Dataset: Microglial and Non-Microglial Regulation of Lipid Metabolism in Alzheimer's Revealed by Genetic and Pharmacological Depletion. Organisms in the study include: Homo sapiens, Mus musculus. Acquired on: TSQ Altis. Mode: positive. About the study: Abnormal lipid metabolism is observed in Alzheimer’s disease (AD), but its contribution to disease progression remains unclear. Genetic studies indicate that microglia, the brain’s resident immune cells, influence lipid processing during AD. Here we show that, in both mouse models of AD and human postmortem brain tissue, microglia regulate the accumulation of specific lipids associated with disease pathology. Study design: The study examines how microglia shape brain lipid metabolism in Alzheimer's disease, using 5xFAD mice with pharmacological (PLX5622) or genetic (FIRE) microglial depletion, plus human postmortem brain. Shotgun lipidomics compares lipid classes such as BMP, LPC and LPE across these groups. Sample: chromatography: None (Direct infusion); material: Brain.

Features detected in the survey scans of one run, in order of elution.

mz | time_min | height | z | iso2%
651.4 | 5.50 | 5.4e5 | - | -
894.6 | 5.50 | 5.0e5 | - | -
609.3 | 5.50 | 4.8e5 | - | -
734.2 | 5.50 | 4.5e5 | - | -
653.0 | 5.50 | 4.3e5 | - | -
648.8 | 5.50 | 3.9e5 | - | -
724.4 | 5.51 | 1.0e6 | - | -
952.2 | 5.51 | 4.7e5 | - | -
756.4 | 5.51 | 4.4e5 | - | -
694.9 | 5.51 | 3.9e5 | - | -
644.9 | 5.52 | 4.7e5 | - | -
920.9 | 5.52 | 4.4e5 | 1 | -
948.7 | 5.52 | 4.2e5 | - | -
873.5 | 5.54 | 7.9e5 | - | -
729.4 | 5.54 | 4.1e5 | - | -
859.1 | 5.54 | 3.9e5 | - | -
814.3 | 5.55 | 5.5e5 | - | -
668.9 | 5.55 | 3.9e5 | - | -
880.3 | 5.55 | 3.9e5 | - | -
723.9 | 5.56 | 6.4e5 | - | -
860.4 | 5.56 | 5.8e5 | - | -
725.4 | 5.56 | 5.2e5 | - | -
890.8 | 5.56 | 4.6e5 | - | -
952.7 | 5.56 | 4.3e5 | - | -
892.1 | 5.58 | 4.0e5 | - | -
600.3 | 5.59 | 8.7e5 | - | -
802.2 | 5.59 | 4.7e5 | - | -
981.2 | 5.59 | 4.5e5 | - | -
797.5 | 5.59 | 4.3e5 | - | -
727.8 | 5.59 | 4.1e5 | - | -
688.2 | 5.60 | 5.5e5 | - | -
822.2 | 5.60 | 5.0e5 | - | -
686.3 | 5.60 | 4.1e5 | - | -
911.3 | 5.60 | 4.0e5 | - | -
689.3 | 5.60 | 4.0e5 | - | -
758.1 | 5.60 | 3.9e5 | - | -
623.2 | 5.62 | 6.1e5 | - | -
997.0 | 5.62 | 6.0e5 | - | -
621.9 | 5.62 | 5.8e5 | - | -
998.3 | 5.62 | 4.2e5 | - | -
994.2 | 5.62 | 4.1e5 | - | -
978.1 | 5.62 | 3.9e5 | - | -
846.3 | 5.63 | 5.7e5 | 1 | -
722.4 | 5.63 | 5.1e5 | - | -
691.0 | 5.63 | 4.0e5 | - | -
615.2 | 5.64 | 7.9e5 | - | -
614.3 | 5.64 | 5.6e5 | - | -
865.5 | 5.64 | 5.1e5 | - | -
910.4 | 5.64 | 5.0e5 | - | -
975.0 | 5.64 | 4.7e5 | 1 | -
612.2 | 5.64 | 4.1e5 | - | -
900.8 | 5.64 | 4.0e5 | - | -
711.4 | 5.64 | 3.9e5 | - | -
914.8 | 5.66 | 4.8e5 | - | -
636.9 | 5.66 | 4.4e5 | - | -
872.4 | 5.66 | 3.9e5 | - | -
849.5 | 5.67 | 7.2e5 | - | -
875.5 | 5.67 | 5.9e5 | - | -
875.2 | 5.67 | 4.3e5 | - | -
830.2 | 5.67 | 4.3e5 | - | -
773.5 | 5.67 | 3.9e5 | - | -
878.6 | 5.68 | 7.0e5 | 1 | -
982.5 | 5.68 | 4.7e5 | - | -
929.7 | 5.68 | 4.1e5 | - | -
913.5 | 5.68 | 4.1e5 | - | -
715.5 | 5.70 | 5.6e5 | - | -
812.4 | 5.71 | 1.1e6 | - | -
651.1 | 5.71 | 5.3e5 | - | -
869.3 | 5.71 | 4.1e5 | - | -
757.2 | 5.71 | 4.1e5 | - | -
715.9 | 5.72 | 8.1e5 | 1 | -
754.4 | 5.72 | 4.5e5 | - | -
815.2 | 5.72 | 4.5e5 | - | -
880.6 | 5.72 | 4.3e5 | 1 | -
958.4 | 5.72 | 4.2e5 | - | -
831.5 | 5.72 | 4.1e5 | - | -
611.0 | 5.72 | 4.0e5 | - | -
616.4 | 5.74 | 8.2e5 | - | -
617.3 | 5.74 | 6.3e5 | - | -
908.5 | 5.74 | 6.3e5 | - | -
615.6 | 5.74 | 4.7e5 | - | -
716.3 | 5.74 | 4.3e5 | - | -
926.5 | 5.75 | 5.2e5 | - | -
923.6 | 5.75 | 4.6e5 | - | -
649.2 | 5.75 | 3.9e5 | - | -
645.3 | 5.75 | 3.8e5 | - | -
793.6 | 5.76 | 1.6e6 | - | -
792.5 | 5.76 | 1.1e6 | - | -
734.5 | 5.76 | 5.1e5 | - | -
640.9 | 5.76 | 4.2e5 | - | -
656.8 | 5.78 | 4.4e5 | - | -
669.6 | 5.78 | 4.3e5 | - | -
670.4 | 5.79 | 6.5e5 | - | -
631.1 | 5.79 | 5.2e5 | - | -
736.9 | 5.79 | 4.8e5 | - | -
925.9 | 5.79 | 4.4e5 | - | -
918.1 | 5.79 | 4.3e5 | - | -
930.1 | 5.79 | 4.0e5 | - | -
750.9 | 5.79 | 3.8e5 | - | -
637.3 | 5.80 | 8.6e5 | 1 | -
700.2 | 5.80 | 5.9e5 | - | -
640.4 | 5.80 | 5.6e5 | - | -
865.1 | 5.80 | 4.6e5 | - | -
938.6 | 5.80 | 3.9e5 | - | -
641.4 | 5.82 | 1.3e6 | 1 | -
854.6 | 5.82 | 8.1e5 | - | -
632.4 | 5.85 | 7.8e5 | 1 | -
915.3 | 5.85 | 4.5e5 | 1 | -
698.4 | 5.85 | 4.1e5 | - | -
913.2 | 5.85 | 3.9e5 | - | -
854.2 | 5.86 | 6.4e5 | - | -
923.3 | 5.87 | 6.2e5 | - | -
708.4 | 5.87 | 4.0e5 | - | -
648.0 | 5.87 | 3.9e5 | - | -
611.4 | 5.87 | 3.9e5 | - | -
699.4 | 5.87 | 3.9e5 | - | -
730.3 | 5.89 | 5.9e5 | 1 | -
728.3 | 5.89 | 5.8e5 | - | -
728.8 | 5.89 | 5.3e5 | - | -
729.6 | 5.89 | 4.6e5 | - | -
762.8 | 5.89 | 4.4e5 | - | -
980.3 | 5.89 | 4.0e5 | 1 | -
731.7 | 5.90 | 7.6e5 | 1 | -
651.5 | 5.90 | 4.9e5 | - | -
733.5 | 5.90 | 4.8e5 | - | -
730.7 | 5.90 | 4.5e5 | - | -
657.2 | 5.90 | 3.9e5 | - | -
685.0 | 5.90 | 3.9e5 | - | -
703.4 | 5.91 | 7.7e5 | - | -
814.3 | 5.91 | 4.5e5 | - | -
734.2 | 5.91 | 4.3e5 | - | -
756.2 | 5.91 | 4.3e5 | - | -
887.6 | 5.91 | 3.9e5 | - | -
600.9 | 5.93 | 9.1e5 | - | -
601.7 | 5.93 | 7.0e5 | - | -
602.3 | 5.93 | 5.9e5 | - | -
607.1 | 5.93 | 4.3e5 | - | -
844.3 | 5.94 | 7.9e5 | 1 | -
611.8 | 5.94 | 7.3e5 | 1 | -
611.0 | 5.94 | 5.9e5 | - | -
613.6 | 5.94 | 4.6e5 | - | -
601.3 | 5.94 | 4.4e5 | - | -
840.8 | 5.95 | 5.1e5 | - | -
939.1 | 5.95 | 4.4e5 | 1 | -
858.8 | 5.95 | 3.9e5 | - | -
924.8 | 5.97 | 5.8e5 | - | -
848.6 | 5.97 | 5.8e5 | - | -
723.8 | 5.97 | 5.4e5 | - | -
749.1 | 5.97 | 4.2e5 | - | -
943.2 | 5.97 | 4.1e5 | - | -
749.8 | 5.97 | 4.1e5 | - | -
965.4 | 5.97 | 3.9e5 | - | -
700.4 | 5.98 | 7.0e5 | - | -
723.1 | 5.98 | 4.9e5 | - | -
927.5 | 5.98 | 4.6e5 | - | -
945.9 | 5.98 | 4.3e5 | - | -
927.2 | 5.98 | 4.3e5 | - | -
988.4 | 5.99 | 5.6e5 | 1 | -
753.4 | 5.99 | 4.4e5 | - | -
987.5 | 5.99 | 4.2e5 | - | -
622.3 | 5.99 | 4.1e5 | - | -
685.7 | 5.99 | 4.0e5 | - | -
654.9 | 5.99 | 3.8e5 | - | -
899.7 | 6.01 | 5.9e5 | - | -
900.4 | 6.01 | 5.7e5 | 1 | -
864.1 | 6.01 | 4.8e5 | - | -
930.4 | 6.01 | 4.0e5 | - | -
872.6 | 6.02 | 7.7e5 | 1 | -
955.5 | 6.02 | 4.8e5 | - | -
953.4 | 6.02 | 4.7e5 | - | -
852.9 | 6.02 | 4.3e5 | - | -
887.3 | 6.02 | 3.9e5 | - | -
869.5 | 6.03 | 3.9e5 | - | -
870.5 | 6.05 | 8.2e5 | 1 | -
920.8 | 6.05 | 4.7e5 | - | -
972.2 | 6.05 | 4.3e5 | - | -
647.5 | 6.05 | 4.1e5 | - | -
922.2 | 6.05 | 4.0e5 | - | -
763.5 | 6.06 | 8.8e5 | - | -
983.0 | 6.06 | 6.2e5 | 1 | -
750.4 | 6.06 | 5.1e5 | - | -
749.4 | 6.06 | 5.1e5 | - | -
946.6 | 6.06 | 4.4e5 | - | -
804.5 | 6.07 | 8.1e5 | - | -
651.2 | 6.07 | 5.0e5 | - | -
982.2 | 6.07 | 4.3e5 | - | -
981.2 | 6.07 | 4.0e5 | - | -
679.4 | 6.09 | 7.1e5 | - | -
976.8 | 6.09 | 5.9e5 | - | -
797.6 | 6.09 | 5.7e5 | - | -
694.8 | 6.09 | 4.5e5 | - | -
853.4 | 6.09 | 4.3e5 | - | -
842.5 | 6.09 | 4.2e5 | - | -
934.2 | 6.09 | 4.0e5 | - | -
784.2 | 6.10 | 5.3e5 | - | -
996.2 | 6.10 | 4.9e5 | - | -
830.4 | 6.11 | 5.3e5 | - | -
942.4 | 6.11 | 5.1e5 | - | -
732.7 | 6.11 | 4.2e5 | - | -
734.2 | 6.11 | 4.2e5 | - | -
928.2 | 6.11 | 3.9e5 | - | -
974.5 | 6.13 | 6.3e5 | - | -
973.5 | 6.13 | 6.3e5 | - | -
973.1 | 6.13 | 5.4e5 | 1 | -
864.5 | 6.13 | 4.4e5 | - | -
918.4 | 6.13 | 4.3e5 | - | -
940.3 | 6.14 | 4.9e5 | - | -
718.0 | 6.14 | 4.5e5 | 1 | -
929.3 | 6.14 | 4.2e5 | - | -
611.4 | 6.14 | 4.2e5 | - | -
914.5 | 6.14 | 3.9e5 | - | -
613.0 | 6.15 | 6.9e5 | - | -
613.8 | 6.15 | 6.4e5 | - | -
846.5 | 6.15 | 4.9e5 | - | -
612.3 | 6.15 | 4.9e5 | - | -
860.6 | 6.15 | 4.5e5 | - | -
828.4 | 6.15 | 4.4e5 | - | -
885.8 | 6.15 | 4.3e5 | - | -
754.6 | 6.15 | 4.0e5 | - | -
944.3 | 6.15 | 4.0e5 | - | -
685.2 | 6.17 | 8.6e5 | 1 | -
684.3 | 6.17 | 7.9e5 | - | -
892.4 | 6.17 | 4.3e5 | - | -
687.3 | 6.17 | 4.3e5 | 1 | -
607.0 | 6.17 | 4.0e5 | - | -
665.1 | 6.17 | 3.9e5 | - | -
608.8 | 6.17 | 3.8e5 | - | -
615.4 | 6.18 | 6.9e5 | - | -
863.5 | 6.18 | 5.3e5 | - | -
601.7 | 6.18 | 4.0e5 | - | -
774.1 | 6.18 | 3.9e5 | - | -
976.2 | 6.19 | 6.5e5 | - | -
645.5 | 6.19 | 5.1e5 | - | -
760.7 | 6.19 | 4.6e5 | - | -
648.7 | 6.19 | 4.5e5 | - | -
646.7 | 6.19 | 4.5e5 | - | -
977.6 | 6.19 | 4.3e5 | - | -
649.5 | 6.19 | 4.0e5 | - | -
975.4 | 6.19 | 3.9e5 | - | -
875.7 | 6.21 | 5.4e5 | - | -
827.8 | 6.21 | 4.1e5 | - | -
815.5 | 6.22 | 7.8e5 | - | -
862.2 | 6.22 | 4.1e5 | - | -
992.5 | 6.23 | 5.0e5 | - | -
993.0 | 6.23 | 4.8e5 | - | -
945.8 | 6.23 | 4.2e5 | - | -
994.6 | 6.23 | 3.9e5 | - | -
746.9 | 6.26 | 5.9e5 | - | -
746.4 | 6.26 | 5.3e5 | - | -
942.1 | 6.26 | 4.9e5 | 1 | -
939.2 | 6.26 | 4.4e5 | 1 | -
758.8 | 6.26 | 4.1e5 | - | -
860.2 | 6.26 | 4.0e5 | - | -
691.0 | 6.27 | 5.3e5 | - | -
690.2 | 6.27 | 4.8e5 | - | -
815.2 | 6.27 | 3.9e5 | - | -
935.4 | 6.29 | 4.4e5 | 1 | -
755.3 | 6.29 | 3.9e5 | - | -
928.4 | 6.29 | 3.9e5 | - | -
902.7 | 6.29 | 3.9e5 | - | -
651.0 | 6.30 | 5.3e5 | - | -
709.9 | 6.30 | 5.0e5 | 1 | -
777.9 | 6.30 | 4.7e5 | - | -
802.2 | 6.30 | 4.1e5 | - | -
615.6 | 6.31 | 7.6e5 | 1 | -
614.8 | 6.31 | 4.8e5 | - | -
617.0 | 6.31 | 4.7e5 | - | -
641.6 | 6.31 | 4.4e5 | - | -
812.2 | 6.33 | 5.0e5 | - | -
676.4 | 6.35 | 4.5e5 | - | -
674.5 | 6.35 | 4.2e5 | - | -
939.5 | 6.35 | 4.0e5 | - | -
759.4 | 6.37 | 8.2e5 | - | -
878.1 | 6.38 | 8.1e5 | - | -
880.5 | 6.38 | 6.6e5 | - | -
659.3 | 6.38 | 5.1e5 | - | -
652.8 | 6.38 | 4.1e5 | - | -
972.3 | 6.39 | 6.1e5 | - | -
761.4 | 6.39 | 4.8e5 | - | -
934.3 | 6.39 | 3.8e5 | - | -
896.7 | 6.41 | 6.0e5 | - | -
724.6 | 6.41 | 5.3e5 | - | -
894.4 | 6.41 | 4.6e5 | - | -
930.5 | 6.41 | 4.5e5 | - | -
842.4 | 6.41 | 4.4e5 | - | -
636.9 | 6.41 | 4.3e5 | - | -
865.1 | 6.41 | 4.1e5 | - | -
675.0 | 6.42 | 8.0e5 | - | -
674.2 | 6.42 | 4.8e5 | - | -
929.3 | 6.42 | 4.1e5 | - | -
628.3 | 6.42 | 3.8e5 | - | -
879.0 | 6.43 | 5.1e5 | 1 | -
722.9 | 6.43 | 4.5e5 | - | -
750.5 | 6.43 | 4.1e5 | - | -
942.3 | 6.45 | 7.3e5 | - | -
720.5 | 6.45 | 6.7e5 | 1 | -
722.0 | 6.45 | 5.7e5 | - | -
719.7 | 6.45 | 5.1e5 | - | -
859.5 | 6.46 | 6.2e5 | - | -
799.2 | 6.46 | 4.7e5 | - | -
664.7 | 6.46 | 4.0e5 | - | -
752.5 | 6.47 | 1.0e6 | - | -
910.4 | 6.47 | 7.6e5 | - | -
737.7 | 6.47 | 7.2e5 | - | -
894.9 | 6.47 | 6.7e5 | 1 | -
778.5 | 6.47 | 6.0e5 | - | -
651.4 | 6.47 | 5.6e5 | - | -
784.7 | 6.47 | 5.0e5 | - | -
912.4 | 6.47 | 4.6e5 | - | -
898.1 | 6.47 | 4.1e5 | - | -
910.9 | 6.49 | 5.3e5 | - | -
663.7 | 6.49 | 4.0e5 | - | -
947.0 | 6.49 | 3.9e5 | - | -
822.5 | 6.50 | 6.1e5 | - | -
882.2 | 6.50 | 4.3e5 | - | -
734.3 | 6.50 | 4.2e5 | - | -
984.8 | 6.50 | 4.0e5 | - | -
749.2 | 6.50 | 3.9e5 | - | -
902.3 | 6.51 | 6.0e5 | - | -
903.9 | 6.51 | 5.6e5 | - | -
669.6 | 6.51 | 4.3e5 | - | -
657.2 | 6.51 | 4.1e5 | - | -
627.2 | 6.51 | 3.9e5 | - | -
950.6 | 6.53 | 4.9e5 | - | -
814.7 | 6.53 | 4.1e5 | - | -
879.0 | 6.53 | 4.0e5 | - | -
932.5 | 6.53 | 3.9e5 | - | -
785.3 | 6.54 | 5.3e5 | - | -
660.0 | 6.54 | 4.8e5 | - | -
863.5 | 6.54 | 4.5e5 | - | -
661.4 | 6.54 | 4.2e5 | - | -
980.6 | 6.55 | 7.6e5 | 1 | -
620.7 | 6.55 | 6.4e5 | - | -
619.9 | 6.55 | 4.3e5 | - | -
629.3 | 6.55 | 4.1e5 | - | -
756.1 | 6.57 | 4.4e5 | - | -
641.5 | 6.57 | 4.4e5 | - | -
945.3 | 6.57 | 4.2e5 | - | -
630.9 | 6.57 | 4.1e5 | - | -
869.9 | 6.58 | 4.6e5 | - | -
773.0 | 6.58 | 4.6e5 | - | -
813.8 | 6.58 | 4.2e5 | - | -
872.0 | 6.58 | 4.0e5 | - | -
938.9 | 6.58 | 4.0e5 | - | -
636.6 | 6.59 | 1.1e6 | - | -
637.6 | 6.59 | 7.8e5 | - | -
638.2 | 6.59 | 6.9e5 | - | -
643.3 | 6.61 | 4.0e5 | - | -
980.2 | 6.62 | 7.5e5 | - | -
640.6 | 6.62 | 4.3e5 | - | -
762.2 | 6.62 | 4.2e5 | - | -
631.4 | 6.63 | 6.9e5 | - | -
691.4 | 6.65 | 7.6e5 | - | -
847.3 | 6.65 | 4.3e5 | - | -
802.1 | 6.65 | 4.0e5 | - | -
635.1 | 6.65 | 3.9e5 | - | -
755.1 | 6.66 | 7.0e5 | - | -
641.9 | 6.66 | 4.8e5 | - | -
636.0 | 6.66 | 4.3e5 | - | -
606.9 | 6.66 | 4.3e5 | - | -
624.3 | 6.67 | 4.7e5 | - | -
828.5 | 6.67 | 4.6e5 | - | -
827.4 | 6.67 | 4.2e5 | - | -
776.7 | 6.67 | 3.9e5 | - | -
857.5 | 6.67 | 3.9e5 | - | -
613.3 | 6.69 | 5.1e5 | - | -
875.1 | 6.69 | 4.1e5 | - | -
792.8 | 6.69 | 3.9e5 | - | -
667.3 | 6.70 | 4.7e5 | - | -
679.0 | 6.70 | 4.2e5 | - | -
668.4 | 6.70 | 4.0e5 | - | -
848.2 | 6.73 | 5.5e5 | - | -
750.7 | 6.73 | 4.6e5 | - | -
729.4 | 6.74 | 8.2e5 | - | -
880.7 | 6.75 | 3.9e5 | - | -
711.0 | 6.77 | 4.2e5 | - | -
853.6 | 6.77 | 4.2e5 | - | -
981.2 | 6.78 | 4.3e5 | - | -
922.4 | 6.79 | 6.6e5 | - | -
730.0 | 6.79 | 4.2e5 | - | -
926.4 | 6.79 | 4.1e5 | - | -
991.8 | 6.81 | 5.7e5 | - | -
994.4 | 6.81 | 4.5e5 | - | -
858.0 | 6.81 | 4.3e5 | - | -
915.9 | 6.82 | 6.3e5 | 1 | -
636.9 | 6.82 | 5.2e5 | - | -
805.1 | 6.83 | 4.5e5 | - | -
773.0 | 6.83 | 4.3e5 | - | -
774.8 | 6.83 | 4.1e5 | - | -
895.4 | 6.83 | 4.1e5 | - | -
937.4 | 6.83 | 4.0e5 | - | -
623.3 | 6.83 | 3.9e5 | - | -
632.9 | 6.85 | 6.1e5 | - | -
633.8 | 6.85 | 6.0e5 | - | -
621.4 | 6.86 | 7.5e5 | - | -
878.5 | 6.90 | 4.9e5 | - | -
946.1 | 6.90 | 3.8e5 | - | -
865.2 | 6.91 | 6.5e5 | - | -
928.3 | 6.93 | 4.8e5 | - | -
798.8 | 6.94 | 4.0e5 | - | -
